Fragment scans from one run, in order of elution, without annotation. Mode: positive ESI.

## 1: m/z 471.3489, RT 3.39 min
                 m/z    RelativeIntensity
             86.0653                  100
            110.0407                   11
            120.0544                   34
            121.0735                    9
            129.0764                   11
            132.0748                   13
            136.0494                    9
            146.0934                   16
            152.0433                    9
            158.0378                   10
            166.0643                   10
            173.1051                    8
            184.0518                    9
            184.1516                    8
            191.0985                    8
            196.1137                    8
            199.1608                   73
            211.1237                   10
            227.1574                   62
            228.1608                    8
            235.1149                    9
            245.1101                   10
            245.1686                   27
            254.1331                    8
            259.0688                    9
            259.1123                   11
            406.2185                   20
            469.1953                    9

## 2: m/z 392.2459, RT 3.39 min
                 m/z    RelativeIntensity
             72.0479                    7
             86.0652                   37
             93.0407                    3
            103.0254                    4
            105.0401                    7
            107.0209                    3
            110.0462                    4
            120.0544                  100
            121.0583                    6
            122.0715                    3
            130.0385                    3
            132.0763                    3
            135.0902                    3
            143.0650                    3
            146.0917                    3
            159.0931                    3
            180.0812                   31
            181.0823                    9
            183.0918                    4
            185.1442                   23
            211.0885                    3
            213.1417                    4
            223.1139                    5
            233.1498                   14
            245.1670                    3
            279.1461                   17
            293.1724                    3
            390.1909                    8

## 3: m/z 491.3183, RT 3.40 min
                 m/z    RelativeIntensity
             70.0327                    5
             72.0485                    8
             86.0656                   49
             87.0700                    4
            120.0544                  100
            121.0569                   12
            166.0648                    9
            183.1278                    8
            184.0520                    7
            185.1442                   65
            186.1466                    8
            199.1612                   11
            211.1245                    7
            213.1418                   41
            214.1445                    7
            217.1153                    7
            219.1307                   37
            220.1337                    6
            227.1561                    7
            233.1476                   29
            234.1497                    8
            245.1694                   14
            247.1293                   14
            261.1451                   14
            265.1385                    5
            277.1400                    8
            279.1560                   32
            280.1597                    5

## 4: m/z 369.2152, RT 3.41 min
                 m/z    RelativeIntensity
             69.0363                    3
             84.0482                    4
             86.0658                   65
             95.0587                    3
            107.0588                    4
            120.0549                    8
            129.0775                   10
            131.0648                    4
            135.0923                    3
            145.0783                    3
            146.0932                   11
            154.1358                    5
            168.0775                    4
            170.1360                    3
            173.1104                    3
            184.0474                    3
            197.0325                    4
            199.1618                   30
            200.1641                    3
            209.1031                    4
            239.1609                    3
            255.1574                    3
            259.1877                    5
            275.1891                    4
            276.1881                    3
            367.1378                    4
            367.1998                   15
            369.2145                  100

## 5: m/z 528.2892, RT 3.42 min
                 m/z    RelativeIntensity
             86.0664                   41
            120.0540                   83
            166.0666                   15
            171.0897                   18
            175.0899                   16
            184.0540                   14
            185.1447                   22
            193.1011                   43
            211.1163                   46
            221.1105                   16
            227.1554                   14
            229.1276                   24
            231.0970                   14
            233.1464                   24
            243.1535                   39
            254.0569                   14
            265.1407                   14
            267.1389                   16
            269.1608                   24
            275.1859                   20
            277.1276                   21
            281.1584                   15
            284.1831                   16
            285.1544                   32
            293.1982                   55
            367.2403                   22
            385.2516                  100
            386.2518                   30

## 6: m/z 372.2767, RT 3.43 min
                 m/z    RelativeIntensity
             69.0360                    4
             70.0335                    1
             84.0501                    1
             86.0657                  100
             87.0687                    5
             95.0180                    1
            109.0751                    1
            114.0670                    1
            116.0432                    2
            120.0552                    4
            129.0774                    3
            132.0761                    1
            141.0753                    1
            146.0932                   25
            147.0967                    2
            168.0778                    1
            183.1310                    1
            199.1609                   46
            200.1627                    6
            227.1572                    7
            228.1637                    1
            259.1850                   10
            301.1266                    1
            369.2172                    2
            370.2186                    5

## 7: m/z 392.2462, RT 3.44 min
                 m/z    RelativeIntensity
             72.0487                    6
             86.0289                    1
             86.0664                   12
             91.0259                    1
             93.0384                    1
            103.0259                    3
            105.0403                    2
            120.0543                  100
            121.0579                   10
            132.0760                    2
            146.0931                   21
            147.0949                    2
            164.0206                    1
            182.0633                    1
            184.0534                    3
            202.0877                    1
            219.1309                   15
            220.1353                    2
            225.1506                    1
            231.0981                    1
            233.1466                    4
            247.1279                    3
            279.1498                    3
            281.1343                    3
            293.1717                    9
            294.1742                    2
            305.1519                    1
            337.1847                    1

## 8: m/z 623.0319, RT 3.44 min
                 m/z    RelativeIntensity
            120.0538                    5
            269.9229                    4
            289.9294                    5
            328.2103                    7
            331.9417                    8
            351.9503                    5
            353.9435                    4
            373.9564                    4
            393.9628                   17
            413.9704                   10
            415.9646                   12
            455.9807                   17
            457.9780                    5
            475.9905                   19
            477.9837                   32
            540.0034                  100
            541.0053                    9
            558.0153                   24
            623.0316                   95

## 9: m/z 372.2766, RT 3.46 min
                 m/z    RelativeIntensity
             86.0663                  100
             87.0692                    4
            105.0426                    2
            120.0535                    2
            128.0105                    1
            129.0763                    2
            134.0342                    1
            146.0935                   50
            147.0955                    2
            168.0773                    1
            169.1109                    1
            183.1341                    1
            196.0758                    1
            199.1608                   63
            200.1628                    6
            227.1583                    7
            228.1588                    1
            259.1850                   16
            260.1885                    1
            370.2166                    2

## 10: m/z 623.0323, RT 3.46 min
                 m/z    RelativeIntensity
            120.0540                    5
            184.0527                    4
            289.9297                    7
            331.9418                    9
            351.9514                    6
            393.9626                   18
            395.9582                    4
            413.9685                   10
            415.9636                   12
            455.9818                   17
            457.9793                    5
            475.9918                   17
            477.9848                   31
            540.0037                   89
            541.0060                   10
            558.0150                   27
            623.0319                  100

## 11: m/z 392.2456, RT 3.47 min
                 m/z    RelativeIntensity
             72.0482                    6
             86.0666                    5
            103.0256                    3
            120.0541                  100
            121.0579                   10
            146.0937                   15
            147.0978                    2
            219.1308                   29
            220.1340                    4
            245.1698                    3
            247.1284                    4

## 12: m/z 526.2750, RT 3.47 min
                 m/z    RelativeIntensity
             86.0658                   15
            109.0734                   12
            120.0545                  100
            121.0581                   13
            154.9879                   10
            155.0833                   15
            166.0630                   14
            173.0965                    8
            185.1454                   17
            193.1035                   14
            213.1406                   10
            219.1310                   25
            229.1256                   62
            233.1473                   31
            247.1275                   12
            261.1451                   23
            263.1228                   19
            265.1400                   12
            267.1424                   10
            269.1587                    7
            275.1871                   10
            279.1565                   11
            293.1983                   24
            309.1006                    9
            313.1441                   12
            367.2383                   14
            383.2344                    9
            385.2494                   23

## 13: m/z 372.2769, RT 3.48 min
                 m/z    RelativeIntensity
             84.0134                    2
             86.0661                  100
             87.0683                    8
            120.0553                    2
            129.0406                    6
            146.0933                   31
            147.0968                    3
            197.1091                    9
            198.1138                    1
            199.1612                   42
            200.1656                    5
            227.1578                    5
            259.1865                    8
            260.1851                    1
            370.2176                    2

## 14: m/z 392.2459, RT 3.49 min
                 m/z    RelativeIntensity
             72.0480                    4
             86.0654                   10
             95.0567                    2
            103.0273                    3
            104.0816                    2
            120.0543                  100
            121.0573                    8
            127.0617                    2
            146.0939                   16
            147.0937                    2
            180.0809                    3
            181.0419                    2
            182.0239                    2
            211.1248                    2
            214.0752                    2
            219.1311                   25
            220.1376                    2
            231.1103                    2
            233.0993                    2
            234.0640                    2
            245.1691                    1
            247.1287                    3
            253.1550                    2
            254.0400                    2
            281.1711                    2
            299.0453                    2
            334.1374                    2
            375.2037                    2

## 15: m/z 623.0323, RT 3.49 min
                 m/z    RelativeIntensity
            184.0533                    4
            289.9283                    4
            329.9475                    4
            331.9428                    8
            351.9472                    5
            393.9632                   15
            413.9722                   10
            415.9649                   11
            455.9799                   15
            475.9896                   15
            477.9849                   31
            478.9828                    4
            540.0040                   81
            541.0057                    7
            558.0140                   26
            623.0319                  100

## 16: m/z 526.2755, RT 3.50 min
                 m/z    RelativeIntensity
             86.0674                   13
            109.0728                    8
            120.0542                  100
            121.0566                    8
            137.0731                    7
            154.9872                    8
            155.0826                   15
            166.0651                   11
            173.0981                    8
            185.1438                   18
            213.1423                    7
            219.1303                   55
            220.1355                   15
            229.1262                   41
            233.1474                   13
            247.1270                   25
            261.1453                    6
            267.1350                   11
            269.1605                   10
            275.1865                    9
            279.1552                   23
            280.1567                    6
            293.1964                    8
            309.0993                    9
            349.2275                    6
            383.2333                    7
            385.2500                   13
            386.2522                    6

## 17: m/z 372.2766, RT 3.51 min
                 m/z    RelativeIntensity
             84.0138                    1
             86.0662                  100
             87.0701                    5
            105.0420                    1
            146.0939                   42
            147.0958                    2
            197.1078                    3
            199.1614                   44
            200.1638                    4
            227.1572                    5
            259.1873                    8
            260.1876                    2
            370.2183                    1

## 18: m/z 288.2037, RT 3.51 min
                 m/z    RelativeIntensity
             79.0218                    4
             84.9980                  100
             86.0014                    6
             91.0237                    3
             95.0565                    3
            102.0638                    2
            105.0417                    4
            107.0584                    3
            108.0163                    2
            121.0752                    2
            127.0854                    2
            129.0501                    2
            130.0485                    2
            136.9087                    3
            144.0769                    7
            145.0763                    2
            154.0261                    2
            184.0750                    2
            199.0568                    2
            202.0811                    2
            207.0852                    2
            229.1267                   12
            288.2041                   16

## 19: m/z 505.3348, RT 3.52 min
                 m/z    RelativeIntensity
             86.0662                   53
             87.0694                    7
            105.0399                    4
            120.0543                  100
            121.0565                   10
            129.0768                    4
            132.0764                    4
            145.0776                    4
            146.0923                    4
            147.0905                    4
            184.0544                    4
            198.1690                    4
            199.1616                   65
            200.1647                    8
            227.1575                   32
            233.1479                   87
            234.1508                   13
            245.1721                   22
            261.1448                   38
            262.1495                   10
            277.1263                    4
            279.1560                   27
            280.1596                    5
            333.2294                    8
            351.2421                    7
            407.2308                    9
            409.2428                    4
            503.3017                    4

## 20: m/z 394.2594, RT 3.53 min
                 m/z    RelativeIntensity
             84.0527                    4
             86.0660                    5
             98.9563                    3
            105.0397                    6
            110.0440                    8
            120.0540                   17
            121.0740                    4
            124.9662                    3
            133.0788                    3
            136.0923                    3
            145.0771                    3
            148.0958                    2
            180.0774                    6
            184.0540                    5
            199.1641                    4
            209.0584                    3
            221.0779                    3
            222.0929                    3
            240.0795                    3
            277.2026                    5
            281.1701                    4
            375.2015                   10
            392.2061                   55
            394.2595                  100

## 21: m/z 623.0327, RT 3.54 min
                 m/z    RelativeIntensity
             86.0660                    5
            120.0537                    6
            184.0529                    4
            197.1089                    5
            269.9220                    5
            289.9324                    5
            331.9410                    9
            351.9507                    6
            393.9632                   18
            413.9717                    9
            415.9647                   10
            455.9830                   15
            457.9803                    5
            475.9894                   18
            477.9854                   38
            540.0036                  100
            541.0044                   10
            558.0143                   27
            623.0313                   97

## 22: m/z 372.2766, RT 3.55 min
                 m/z    RelativeIntensity
             84.0118                   25
             86.0667                  100
             91.0235                   27
             93.0393                   44
             95.0563                   33
            105.0421                   47
            120.0543                   40
            123.0504                   29
            133.0758                   22
            146.0938                   35
            147.0494                   23
            150.0722                   22
            155.0584                   27
            179.0801                   22
            188.1231                   24
            197.1091                   28
            198.1275                   53
            199.1552                   29
            200.1511                   21
            201.0808                   22
            209.0456                   26
            213.1010                   23
            219.0358                   21
            225.0653                   23
            229.1227                   43
            261.0721                   26
            333.1640                   35
            351.1713                   35

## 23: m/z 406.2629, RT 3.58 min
                 m/z    RelativeIntensity
             86.0660                   41
             87.0693                    3
            103.0271                    3
            120.0542                  100
            121.0575                    9
            132.0410                    2
            136.0417                    3
            146.0932                   14
            147.0958                    6
            174.0925                    4
            175.0714                    3
            180.0814                   14
            183.0940                    3
            184.0558                    5
            189.0669                    2
            195.0969                    3
            197.1126                    3
            199.1608                    8
            233.1477                   42
            234.1481                    3
            239.1267                    3
            247.1310                    3
            248.1392                    3
            261.1461                    7
            265.1447                    6
            293.1707                    8
            337.1956                    3
            404.2062                    3

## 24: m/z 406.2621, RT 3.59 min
                 m/z    RelativeIntensity
             86.0661                   26
             87.0696                    3
            103.0253                    4
            120.0541                  100
            121.0566                   10
            131.0238                    9
            132.0268                    1
            146.0932                   19
            147.0965                    2
            184.0524                    1
            188.0865                   15
            189.0907                    1
            202.1042                    1
            233.1477                   40
            234.1506                    4
            259.1866                    3
            261.1454                    3
            293.1725                    4

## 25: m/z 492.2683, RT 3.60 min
                 m/z    RelativeIntensity
             86.0661                   25
             93.0410                   15
             95.0564                   13
            105.0413                   17
            109.0731                   18
            120.0547                   36
            121.0758                   18
            135.0904                   14
            143.0634                   18
            146.0950                   26
            149.1101                   14
            153.0671                   20
            155.0826                   15
            161.1080                   14
            184.0541                   15
            193.1372                   19
            227.1150                   16
            233.1477                   14
            259.1899                   36
            277.2020                   67
            320.2448                   24
            333.2311                   27
            349.2255                   15
            351.2420                  100
            352.2467                   35
            355.2160                   14
            373.2239                   15
            475.2989                   19

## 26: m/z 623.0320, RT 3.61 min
                 m/z    RelativeIntensity
            184.0536                    4
            289.9310                    5
            331.9413                   10
            351.9492                    5
            353.9456                    4
            393.9628                   16
            395.9603                    4
            413.9692                   11
            415.9650                   11
            455.9812                   14
            457.9785                    5
            475.9907                   17
            477.9852                   31
            540.0032                   80
            541.0038                    8
            558.0149                   28
            623.0309                  100

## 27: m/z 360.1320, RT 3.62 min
                 m/z    RelativeIntensity
             70.0326                    1
             86.0662                    2
             95.0558                    1
            120.0536                    3
            121.0752                    1
            133.0789                    1
            136.0332                    1
            139.0116                   11
            140.0158                    1
            142.0622                    1
            154.9846                    1
            180.9380                    1
            202.0638                    6
            203.0660                    1
            207.0827                    1
            210.9457                    1
            212.0471                    2
            221.1093                    1
            222.0826                    1
            226.0667                    2
            237.0437                    1
            244.0771                   11
            245.0834                    1
            259.0879                    1
            286.0924                   20
            287.0947                    4
            291.1383                    1
            360.1313                  100

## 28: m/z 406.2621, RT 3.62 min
                 m/z    RelativeIntensity
             86.0662                   26
             87.0692                    2
            103.0260                    3
            120.0541                  100
            121.0579                   11
            131.0235                    5
            146.0936                   18
            147.0948                    1
            186.0705                    1
            188.0870                    5
            189.0917                    2
            231.0948                    2
            233.1473                   31
            234.1510                    6
            259.1879                    6
            261.1434                    4
            262.1468                    1
            293.1736                    2

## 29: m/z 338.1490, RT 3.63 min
                 m/z    RelativeIntensity
             73.0318                    3
             79.0240                    3
             81.0034                    3
             84.9993                    5
            105.0429                    4
            109.0006                   56
            113.0322                   35
            117.0279                   11
            120.0544                   54
            121.0387                    9
            121.0564                    8
            126.0291                    3
            128.0268                    3
            131.0231                    4
            141.0298                   44
            146.0359                   18
            158.0611                    3
            163.0482                    2
            167.0510                    2
            178.0674                    3
            180.0810                   17
            182.0750                    5
            184.0503                    3
            206.0592                    3
            210.0742                    3
            228.0845                  100
            229.0870                   15
            256.0797                    7

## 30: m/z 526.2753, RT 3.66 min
                 m/z    RelativeIntensity
             86.0666                   10
             98.9545                    8
            105.0420                   11
            109.0721                   19
            119.0576                   14
            120.0547                   19
            133.0783                   10
            137.0708                   13
            147.0904                   11
            149.1084                    9
            153.0704                    8
            155.0844                   14
            157.0779                    9
            161.1086                   12
            171.0906                    9
            180.1157                   10
            184.0537                   24
            211.1208                    9
            219.1295                    9
            229.1244                   23
            241.1789                   11
            293.1610                   13
            293.1980                    9
            333.2321                  100
            334.2336                   32
            367.2346                   11
            383.2364                   11
            385.2515                   13

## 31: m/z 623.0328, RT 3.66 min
                 m/z    RelativeIntensity
            290.9128                    4
            331.9431                    8
            351.9482                    4
            373.9547                    4
            393.9629                   13
            413.9689                    9
            415.9687                   11
            455.9801                   18
            457.9773                    5
            475.9890                   15
            477.9854                   28
            540.0031                   82
            541.0054                    9
            558.0148                   30
            623.0319                  100

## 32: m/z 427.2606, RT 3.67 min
                 m/z    RelativeIntensity
             84.0505                    1
             95.0579                    1
            105.0418                    1
            120.0524                    2
            122.0689                    1
            131.0595                    1
            149.1090                    1
            157.0795                    1
            182.1348                    1
            205.0844                    1
            215.1218                    1
            218.1212                    1
            221.0668                    1
            225.0907                    1
            253.1062                    1
            263.1269                    1
            269.1216                    1
            277.2046                    1
            295.1449                    1
            297.1148                    1
            315.0911                    1
            337.2039                    1
            351.2033                    1
            353.2215                    1
            393.1845                    1
            408.2382                    1
            425.2433                   38
            427.2601                  100

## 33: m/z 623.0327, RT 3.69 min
                 m/z    RelativeIntensity
            287.9329                    5
            289.9312                    6
            331.9421                   10
            333.2307                    5
            351.9493                    6
            393.9634                   15
            413.9686                   12
            415.9655                   11
            455.9821                   14
            457.9812                    4
            475.9879                   15
            477.9840                   34
            478.9833                    5
            540.0027                   84
            541.0060                    9
            558.0161                   28
            623.0319                  100

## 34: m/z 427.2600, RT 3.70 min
                 m/z    RelativeIntensity
             81.0375                    2
             85.0334                    2
             86.0663                    4
             95.0575                    2
            105.0407                    2
            107.0579                    2
            116.0430                    2
            119.0579                    2
            120.0556                    5
            125.0688                    2
            135.0947                    2
            137.0705                    2
            143.0606                    2
            145.0773                    3
            147.0923                    3
            157.0773                    2
            171.0928                    2
            173.1111                    3
            184.0515                    3
            197.1118                    2
            211.1268                    2
            235.0874                    2
            235.1290                    2
            269.1187                    3
            285.1742                    2
            363.1828                    2
            425.2433                   92
            427.2583                  100

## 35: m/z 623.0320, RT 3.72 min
                 m/z    RelativeIntensity
            289.9309                    4
            331.9435                    8
            351.9516                    6
            353.9479                    4
            393.9634                   17
            395.9547                    4
            413.9685                   10
            415.9624                   11
            455.9817                   14
            457.9758                    5
            475.9900                   16
            477.9849                   29
            540.0028                   79
            541.0031                   11
            558.0150                   24
            623.0317                  100

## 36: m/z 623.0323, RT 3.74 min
                 m/z    RelativeIntensity
            184.0522                    5
            291.9276                    4
            331.9447                    9
            351.9483                    6
            393.9641                   16
            413.9697                   12
            415.9666                   13
            455.9818                   15
            475.9883                   15
            477.9832                   28
            540.0043                   84
            541.0033                    7
            558.0143                   23
            623.0320                  100

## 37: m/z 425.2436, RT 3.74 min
                 m/z    RelativeIntensity
             86.0651                    2
             91.0236                    3
             99.0176                    2
            105.0411                    3
            120.0529                    3
            123.0902                    2
            129.0776                    2
            131.0575                    2
            147.0542                    2
            173.0762                    2
            184.0516                    3
            184.1516                    2
            217.0296                    2
            222.1182                    2
            222.1684                    2
            223.1259                    2
            233.1082                    3
            253.1117                    2
            265.1030                    2
            269.1287                    3
            285.1385                    3
            331.1903                    2
            339.1666                    5
            349.1822                    2
            383.1782                    2
            409.2303                    2
            423.2262                   21
            425.2437                  100

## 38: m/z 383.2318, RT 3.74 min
                 m/z    RelativeIntensity
             81.0027                    4
             91.0253                    5
             95.0566                    7
             97.0718                    5
            121.0384                    6
            133.0753                    5
            145.0756                    4
            147.0927                    4
            149.1090                    4
            155.0369                    4
            159.1007                    4
            167.0604                    4
            171.0947                    4
            184.0516                    9
            193.0780                    5
            209.0563                    3
            211.1223                    4
            223.1272                    6
            239.0909                    3
            259.0633                    4
            295.1373                    4
            305.0106                    3
            305.0948                    5
            323.1047                    3
            341.1205                    4
            381.2116                    9
            381.2467                    6
            383.2313                  100

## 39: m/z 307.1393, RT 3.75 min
                 m/z    RelativeIntensity
             81.0364                    4
             91.0231                    3
             93.0404                    6
             95.0210                    4
             99.0155                    5
            105.0406                   14
            109.0337                    4
            109.0736                    3
            121.0039                    3
            123.0163                    3
            131.0631                    6
            133.0764                    5
            147.0536                    5
            149.0397                    4
            191.0750                    3
            207.1239                    4
            211.0485                    3
            218.0394                    3
            241.0836                    3
            263.1082                    5
            303.0913                    3
            307.1389                  100

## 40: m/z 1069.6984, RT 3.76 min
                 m/z    RelativeIntensity
             86.0661                    9
            142.0617                   39
            199.1235                   22
            215.1205                   12
            243.1192                   20
            284.1809                    8
            298.1994                   25
            310.2020                   26
            328.1758                   50
            328.2098                   13
            329.1798                   10
            356.2095                   16
            411.2886                   11
            413.2318                   21
            439.2513                   11
            441.2640                   37
            442.2656                    7
            457.2602                   12
            512.3397                    9
            623.3838                    8
            641.3895                   28
            642.3920                    8
            736.4629                    9
            754.4742                  100
            755.4792                   33
            756.4825                    8
            839.5327                   10
           1069.6960                   18

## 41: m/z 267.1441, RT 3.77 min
                 m/z    RelativeIntensity
             67.0209                    3
             81.0384                   10
             91.0255                    4
             93.0399                    3
             95.0570                    4
             98.9449                    5
            105.0390                    3
            107.0578                    7
            109.0355                   12
            111.0119                    7
            112.0204                    3
            119.0613                    3
            125.0347                    5
            133.0373                    3
            133.0752                    5
            135.0547                    3
            137.0358                  100
            138.0382                    6
            146.0453                    3
            147.0933                    5
            151.0494                    9
            161.0747                    4
            173.0696                    4
            184.0525                    4
            185.0573                    7
            185.1109                    3
            199.0358                    3
            245.0548                    3

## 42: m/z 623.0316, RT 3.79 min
                 m/z    RelativeIntensity
            184.0531                    5
            287.9361                    4
            289.9282                    6
            290.9156                    4
            311.9356                    4
            331.9410                    8
            351.9496                    6
            353.9471                    4
            393.9626                   20
            413.9698                   10
            415.9644                   14
            455.9812                   17
            457.9780                    5
            475.9903                   15
            477.9834                   32
            540.0031                   90
            541.0099                    7
            558.0143                   26
            623.0311                  100

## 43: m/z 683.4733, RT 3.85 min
                 m/z    RelativeIntensity
            184.0525                   10
            199.1635                    2
            227.1578                    3
            326.2317                    2
            340.2462                    2
            351.2038                   25
            352.2098                    5
            353.2201                  100
            354.2224                   20
            355.2271                    3
            369.1893                    1
            469.1567                    1
            622.0276                    4

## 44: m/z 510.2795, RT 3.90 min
                 m/z    RelativeIntensity
             93.0398                   26
             95.0564                   23
             98.9554                   20
            109.0739                   33
            120.0539                   21
            121.0754                   24
            125.0693                   35
            137.0717                   23
            147.0939                   20
            154.9871                   22
            155.0818                   34
            180.1164                   24
            184.0519                   28
            228.0853                   24
            229.1268                  100
            243.1421                   25
            259.1916                   22
            277.2005                   46
            293.1994                   40
            333.2289                   30
            334.2357                   22
            351.2429                   72
            352.1430                   27
            353.2575                   27
            367.2359                   38
            369.2535                   29
            371.2685                   23
            507.2897                   19

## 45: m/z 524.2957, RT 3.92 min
                 m/z    RelativeIntensity
             93.0393                   12
            107.0572                    8
            121.0751                    9
            133.0755                   14
            135.0930                    8
            137.0723                   15
            147.0926                   13
            159.0941                   12
            161.1092                   12
            171.0790                    8
            175.1267                    8
            177.1062                   12
            184.0530                    9
            193.1379                   11
            231.1938                   10
            241.1779                   15
            259.1907                   21
            277.2034                   40
            278.2052                    8
            302.2315                   10
            320.2466                   11
            333.2313                  100
            334.2347                   30
            351.2430                   96
            352.2448                   27
            431.2135                    9
            474.2550                   34
            475.2610                    9

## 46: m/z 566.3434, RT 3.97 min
                 m/z    RelativeIntensity
             86.0656                    3
            104.0786                   20
            124.9740                    4
            184.0528                  100
            185.0558                    5
            258.0948                    1
            498.2933                    1
            516.3055                   13
            517.3091                    4
            534.3156                    5
            535.3203                    2
            548.3318                    3

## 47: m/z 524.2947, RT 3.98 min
                 m/z    RelativeIntensity
             85.0355                   12
             93.0406                   11
            107.0571                   10
            120.0535                   10
            121.0770                   10
            133.0765                   21
            135.0904                   17
            137.0704                   18
            147.0928                   11
            149.1080                   11
            159.0929                   13
            161.1087                   20
            177.1054                   18
            184.0514                   25
            193.1403                   20
            228.0842                   11
            259.1887                   21
            277.2018                   28
            302.2349                   24
            320.2454                   34
            333.2301                   51
            334.2343                   15
            351.2421                  100
            352.2464                   28
            376.2765                   17
            456.2456                   14
            474.2561                   56
            475.2623                   18

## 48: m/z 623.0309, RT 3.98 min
                 m/z    RelativeIntensity
            287.9349                    4
            331.9469                   10
            351.9516                    5
            393.9617                   17
            395.9550                    4
            413.9677                   11
            415.9666                   10
            455.9806                   14
            457.9766                    6
            475.9880                   16
            477.9849                   34
            478.9827                    4
            513.3655                   19
            514.3663                    8
            540.0031                   88
            541.0047                    9
            558.0143                   27
            620.3795                    4
            623.0316                  100

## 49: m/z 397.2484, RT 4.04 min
                 m/z    RelativeIntensity
            105.0409                    2
            120.0533                    1
            125.0694                    2
            133.0758                    2
            135.0926                    2
            155.0617                    1
            171.0936                    2
            225.1286                    2
            235.1290                    1
            293.1249                    2
            311.1710                    2
            333.1633                    1
            335.1897                    2
            351.1750                    2
            395.1960                   25
            397.2474                  100

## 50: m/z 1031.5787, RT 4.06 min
                 m/z    RelativeIntensity
            138.0302                    9
            166.0278                    8
            180.0809                   22
            184.0415                   12
            202.0512                   15
            220.0632                   23
            228.0849                   28
            246.0992                    7
            256.0818                   34
            264.1081                   11
            274.0931                   12
            288.1094                   33
            292.1044                   12
            306.1210                   65
            307.1263                   15
            310.1164                    9
            324.1325                  100
            325.1367                   15
            435.3191                   13
            453.3333                   10
            636.3883                   10
            654.4018                   13
            776.4818                    8
            794.4871                    8
            812.4980                    7
            920.5197                    7
            995.5500                   14
           1031.5830                    6

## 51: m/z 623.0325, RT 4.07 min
                 m/z    RelativeIntensity
            289.9307                    5
            331.9415                    7
            351.9470                    5
            393.9650                   20
            413.9706                   10
            415.9665                   10
            455.9821                   16
            457.9783                    5
            475.9889                   18
            477.9867                   32
            540.0036                   87
            541.0060                   10
            558.0153                   28
            623.0319                  100

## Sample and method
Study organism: Several mushrooms species
MS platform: impact HD
Extract: methanol
Setting: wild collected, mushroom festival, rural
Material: mushroom fruiting body tissue
Dataset: Mount Pisgah Mushrooms 2019 Samples
Repository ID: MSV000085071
